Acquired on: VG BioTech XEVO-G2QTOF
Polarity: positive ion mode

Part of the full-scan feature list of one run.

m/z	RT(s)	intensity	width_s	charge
465.384	660	4.0e2	1	-
268.268	660	3.8e2	1	-
711.219	661	3.9e2	1	-
778.248	661	8.9e2	2	-
279.229	661	4.9e2	1	-
795.250	661	6.5e2	2	-
391.281	661	5.7e2	2	1
614.479	661	5.3e2	2	-
268.083	661	3.6e2	2	-
377.328	661	6.6e2	1	-
693.176	661	9.7e2	1	1
236.144	661	4.8e2	1	-
731.138	661	4.3e2	1	-
284.271	661	3.9e2	1	-
711.206	662	3.8e2	1	1
614.488	662	4.7e2	3	1
171.140	662	6.9e2	1	-
187.126	662	4.7e2	2	-
763.216	662	4.7e2	1	-
391.283	663	4.5e2	2	-
794.255	663	1.0e3	2	-
171.136	663	6.0e2	1	-
377.322	663	5.1e2	1	-
591.391	663	4.0e2	1	-
777.242	663	7.2e2	1	-
377.333	663	4.4e2	1	-
421.346	663	4.1e2	2	-
153.135	663	5.5e2	2	-
170.096	663	4.0e2	3	-
251.184	663	3.9e2	1	-
357.355	663	4.4e2	2	-
526.429	663	5.1e2	3	-
136.020	663	4.1e2	3	-
124.090	664	3.7e2	1	-
285.222	664	5.7e2	1	-
777.253	664	5.4e2	1	-
268.082	664	4.8e2	2	-
570.448	664	3.8e2	2	-
614.487	664	3.9e2	3	-
590.386	664	5.1e2	3	-
377.327	664	3.7e2	0	-
257.267	664	8.3e2	2	-
354.409	664	6.1e2	4	-
391.284	664	5.2e2	3	-
171.137	664	3.6e2	1	-
526.434	664	3.6e2	1	-
102.127	665	1.0e3	5	-
236.143	665	6.2e2	1	-
794.237	665	5.4e2	1	-
777.244	665	4.1e2	1	-
279.227	665	4.8e2	1	-
153.138	665	4.7e2	1	-
794.249	665	7.3e2	2	-
142.097	665	5.1e2	1	-
271.287	665	5.5e2	0	-
526.424	665	3.6e2	1	-
271.278	665	5.8e2	3	-
282.285	665	4.4e2	1	-
130.159	666	5.5e2	1	-
257.265	666	6.4e2	1	-
279.094	666	3.8e2	1	-
279.231	667	4.5e2	1	-
794.234	667	3.9e2	2	1
354.408	667	4.5e2	1	-
590.396	667	4.0e2	2	-
251.186	667	4.3e2	3	-
793.229	667	4.7e2	1	-
136.021	667	3.7e2	3	-
235.180	667	7.0e2	4	-
153.139	667	5.6e2	3	-
265.252	668	5.7e2	1	-
254.152	668	4.5e2	3	-
284.296	668	4.9e2	1	-
236.142	668	4.8e2	3	-
339.340	668	3.6e2	1	-
281.246	668	5.1e2	2	-
354.339	668	6.2e2	2	-
354.408	669	5.0e2	1	-
336.328	669	4.9e2	1	-
279.235	669	4.5e2	2	-
354.415	669	5.9e2	2	-
283.263	669	4.6e2	1	-
279.092	669	3.7e2	1	-
658.512	669	4.1e2	1	-
102.074	670	5.4e2	1	-
293.207	670	3.9e2	1	-
236.146	670	4.6e2	1	-
79.021	671	8.8e2	3	-
716.556	671	4.2e2	4	-
149.024	671	4.6e2	2	-
242.284	671	4.2e2	1	-
672.522	671	5.5e2	2	-
254.156	671	5.6e2	4	-
191.143	671	5.5e2	1	-
593.266	672	3.8e2	2	-
153.138	672	8.0e2	2	-
173.132	672	5.1e2	2	-
593.275	672	4.4e2	1	-
228.193	672	8.0e2	1	-
254.154	672	4.4e2	4	-
209.154	672	5.4e2	2	-
251.184	672	4.5e2	2	-
628.500	672	5.8e2	2	1
584.475	672	5.0e2	2	-
251.180	673	3.6e2	0	-
540.444	673	4.6e2	1	-
496.423	673	4.2e2	3	-
240.265	673	3.7e2	1	-
236.144	673	5.0e2	2	-
628.494	673	3.8e2	1	-
182.190	673	3.6e2	3	-
146.976	673	4.6e2	1	-
235.179	674	4.6e2	2	-
540.448	674	4.2e2	2	-
242.284	674	3.9e2	1	-
236.143	674	5.9e2	4	-
226.174	674	4.3e2	1	-
244.191	674	5.2e2	1	-
571.341	675	3.8e2	1	-
672.533	675	3.7e2	1	-
354.411	675	7.2e2	5	-
207.159	675	6.1e2	10	-
338.348	675	5.5e2	2	-
244.188	675	4.9e2	1	-
391.285	675	4.6e2	2	-
452.387	675	3.7e2	2	-
251.183	675	4.1e2	2	-
146.980	676	9.3e2	10	-
235.177	676	3.8e2	1	-
254.156	676	5.4e2	2	-
234.964	676	4.2e2	3	-
271.279	677	4.3e2	1	-
124.086	677	5.1e2	4	-
236.963	677	3.6e2	4	-
293.211	677	3.6e2	1	-
254.153	677	4.7e2	1	-
422.306	677	4.0e2	2	-
149.026	678	3.6e2	1	-
385.349	678	7.1e2	3	-
146.982	678	7.8e2	4	-
385.356	678	5.3e2	1	-
422.301	678	3.9e2	1	-
124.089	678	3.7e2	1	-
391.285	678	3.7e2	2	-
251.188	678	4.9e2	1	-
142.097	679	4.6e2	1	-
254.150	679	4.2e2	1	-
354.407	680	6.0e2	2	-
391.286	680	3.8e2	1	-
234.963	680	6.0e2	1	-
171.147	680	5.6e2	1	-
293.211	680	3.8e2	1	-
146.980	680	8.6e2	20	-
339.343	680	7.7e2	2	-
571.340	680	4.0e2	2	-
149.024	680	3.8e2	1	-
236.961	681	6.0e2	1	-
354.410	681	7.0e2	1	-
236.143	681	6.0e2	5	-
343.229	681	3.7e2	1	-
384.353	681	6.2e2	1	-
242.286	681	3.6e2	2	-
234.964	682	6.1e2	1	-
207.158	682	5.6e2	5	-
234.961	683	6.7e2	1	-
254.154	683	5.9e2	4	-
571.332	683	4.4e2	1	-
384.342	683	4.5e2	1	-
236.962	683	6.7e2	3	-
254.151	683	4.5e2	2	-
171.149	683	7.8e2	7	-
354.408	683	6.7e2	1	-
234.963	683	6.6e2	7	-
242.281	683	3.6e2	1	-
607.290	684	5.2e2	2	-
236.963	684	5.0e2	1	-
124.088	684	3.8e2	1	-
171.153	684	5.0e2	1	-
295.223	684	4.4e2	4	-
169.084	684	3.8e2	1	-
339.346	684	7.8e2	6	-
207.161	684	6.2e2	3	-
236.142	684	5.9e2	3	-
251.186	685	5.6e2	3	-
104.106	685	4.3e2	1	-
111.019	685	4.0e2	2	-
235.180	685	4.2e2	2	-
171.149	687	6.9e2	5	-
254.154	687	5.1e2	3	-
236.963	687	5.9e2	2	-
130.158	688	7.2e2	1	-
236.143	688	6.5e2	2	-
207.159	688	5.7e2	3	-
245.117	688	4.0e2	2	-
207.160	689	4.7e2	1	-
284.294	689	9.6e2	2	1
153.140	689	6.6e2	1	-
311.314	689	4.1e2	2	-
279.169	689	3.7e2	1	-
254.158	689	5.3e2	1	-
104.107	689	3.6e2	2	-
153.138	690	7.8e2	18	-
236.144	690	7.3e2	0	1
171.147	690	5.5e2	1	-
207.162	690	4.0e2	1	-
336.330	690	9.2e2	1	-
251.185	690	3.7e2	2	-
171.150	690	5.5e2	1	-
436.346	691	4.6e2	2	-
336.325	691	9.1e2	1	-
242.285	691	4.0e2	2	-
254.150	691	3.9e2	1	-
236.144	691	6.0e2	2	-
430.244	691	3.8e2	2	-
171.146	692	4.3e2	1	-
788.599	692	6.6e2	1	-
245.117	692	4.9e2	2	-
207.159	692	4.8e2	2	-
235.181	692	3.6e2	2	-
371.314	692	4.4e2	1	-
854.566	692	4.6e2	1	1
236.969	692	3.8e2	1	-
788.610	692	9.5e2	5	-
897.598	692	5.3e2	3	-
788.633	693	4.5e2	1	-
766.514	693	6.5e2	2	-
171.149	693	6.3e2	2	-
354.404	693	3.9e2	1	-
745.593	693	3.7e2	2	1
853.567	693	9.8e2	3	-
700.567	693	8.7e2	1	-
338.339	693	6.7e2	1	-
832.639	693	5.3e2	4	-
789.620	693	4.7e2	3	1
236.145	693	6.0e2	1	-
392.281	693	4.3e2	2	-
897.586	693	5.2e2	4	-
124.087	694	6.0e2	3	-
811.538	694	4.1e2	2	-
678.465	694	7.7e2	1	-
279.161	694	4.4e2	1	-
371.313	694	3.7e2	1	-
722.478	694	6.5e2	1	-
854.572	694	4.6e2	2	-
684.553	694	4.6e2	1	-
809.559	694	6.3e2	1	-
810.543	694	8.2e2	3	-
634.442	694	6.1e2	1	-
236.142	694	5.7e2	3	-
245.115	694	4.5e2	2	-
767.519	695	3.9e2	3	-
242.282	695	4.1e2	3	-
728.579	695	4.1e2	2	1
816.641	695	3.8e2	1	-
545.387	695	7.6e2	1	-
657.524	695	6.9e2	2	1
338.343	695	6.4e2	3	-
701.572	695	5.8e2	0	-
766.516	695	1.0e3	6	-
552.487	695	6.6e2	0	-
745.593	695	4.8e2	1	-
723.479	695	3.7e2	2	1
640.531	695	6.7e2	2	-
745.582	695	6.3e2	2	-
552.478	695	5.4e2	1	1
765.498	696	1.0e3	1	-
679.462	696	5.0e2	1	-
701.560	696	6.7e2	6	-
596.506	696	5.4e2	2	-
767.509	696	5.1e2	1	-
569.479	696	4.2e2	3	-
772.612	696	3.8e2	1	-
722.492	696	9.2e2	4	-
354.409	696	6.6e2	4	-
684.562	696	4.8e2	3	1
678.462	696	9.8e2	5	-
464.422	696	4.3e2	1	-
679.452	696	5.2e2	1	-
464.436	696	4.7e2	1	-
596.518	696	4.6e2	1	-
789.616	696	3.7e2	1	-
723.493	696	5.8e2	1	1
419.370	696	4.5e2	2	-
508.467	696	3.6e2	1	-
501.353	696	1.1e3	2	-
613.508	697	7.0e2	2	-
634.436	697	9.8e2	4	1
657.535	697	7.5e2	1	-
171.150	697	6.1e2	1	-
508.454	697	5.8e2	2	-
596.497	697	3.7e2	1	-
546.378	697	4.0e2	1	1
766.524	697	8.5e2	2	1
788.602	697	6.2e2	3	-
552.490	697	4.7e2	1	-
635.439	697	4.2e2	1	-
590.406	697	5.7e2	2	-
596.507	697	5.5e2	1	-
480.427	697	6.4e2	5	-
640.538	697	6.2e2	3	-
338.338	698	6.2e2	1	-
124.085	698	4.0e2	1	-
744.586	698	7.9e2	3	-
289.140	698	4.0e2	1	-
464.439	698	3.7e2	1	-
656.538	698	1.1e3	2	-
590.423	698	5.1e2	1	-
546.390	698	4.4e2	1	-
767.496	698	3.7e2	1	-
744.574	698	5.3e2	1	-
552.481	698	4.7e2	1	-
234.965	698	4.3e2	2	-
457.331	698	6.1e2	3	-
182.193	698	3.6e2	1	-
338.345	698	5.0e2	2	-
254.152	698	4.3e2	2	-
722.490	699	8.0e2	2	-
723.482	699	4.4e2	1	-
700.552	699	8.8e2	1	-
853.547	699	5.3e2	1	1
508.460	699	4.7e2	1	-
546.382	699	4.5e2	1	-
501.361	699	6.0e2	1	1
182.190	699	4.0e2	3	-
207.161	699	4.9e2	1	-
236.961	699	4.1e2	1	-
612.522	700	3.6e2	1	-
678.470	700	4.9e2	1	-
501.355	700	6.0e2	2	-
612.503	700	6.4e2	1	-
124.087	700	6.3e2	2	-
634.446	700	3.8e2	1	-
766.523	700	6.8e2	1	-
788.607	700	4.3e2	2	-
552.474	700	3.6e2	1	-
338.339	700	5.2e2	1	-
207.158	700	4.2e2	2	-
171.149	700	7.8e2	3	-
419.319	700	7.4e2	1	-
245.116	700	4.6e2	2	-
242.285	700	3.6e2	1	1
722.506	701	4.0e2	1	-
236.961	701	4.7e2	1	-
338.345	701	6.0e2	1	-
545.391	701	4.1e2	2	-
766.525	701	5.5e2	2	-
612.511	701	4.0e2	1	-
254.153	702	5.6e2	3	-
236.144	702	5.9e2	6	-
207.159	702	5.0e2	2	-
677.461	702	7.4e2	2	-
721.504	702	5.8e2	1	-
589.401	702	5.4e2	1	-
234.961	702	4.7e2	1	-
420.320	702	3.6e2	1	-
612.494	702	4.5e2	1	-
149.024	702	3.7e2	4	-
656.531	703	6.0e2	1	-
245.112	703	5.0e2	1	-
722.503	703	4.0e2	1	-
234.964	703	5.2e2	3	-
744.594	703	4.3e2	1	-
391.283	703	4.3e2	2	-
545.384	703	4.3e2	2	-
766.515	703	3.7e2	2	-
700.548	703	4.7e2	1	1
171.149	703	7.4e2	4	-
853.563	703	3.9e2	1	-
124.084	703	4.4e2	1	-
612.507	704	3.9e2	1	-
236.963	704	5.4e2	2	-
146.983	704	6.1e2	1	-
420.321	704	4.5e2	2	-
254.151	704	3.8e2	1	-
236.144	704	6.3e2	3	-
354.407	704	4.6e2	1	-
351.194	705	3.7e2	1	-
245.115	705	5.5e2	2	-
765.519	705	5.1e2	1	-
391.288	705	4.2e2	2	-
721.476	705	4.8e2	1	-
338.343	705	4.3e2	1	-
245.118	705	5.0e2	1	-
236.144	706	7.5e2	1	-
146.980	706	6.7e2	2	-
236.960	706	4.2e2	1	-
254.151	706	6.0e2	2	-
354.409	706	9.6e2	1	-
245.114	706	6.3e2	2	-
146.983	706	6.2e2	1	-
637.406	706	3.9e2	2	1
242.286	707	4.0e2	2	-
419.323	707	8.4e2	1	-
633.436	707	4.4e2	1	-
182.189	707	3.6e2	1	-
677.464	707	4.2e2	1	-
236.964	707	5.2e2	2	-
338.337	707	3.6e2	1	-
153.138	708	7.2e2	23	-
637.408	708	4.7e2	1	-
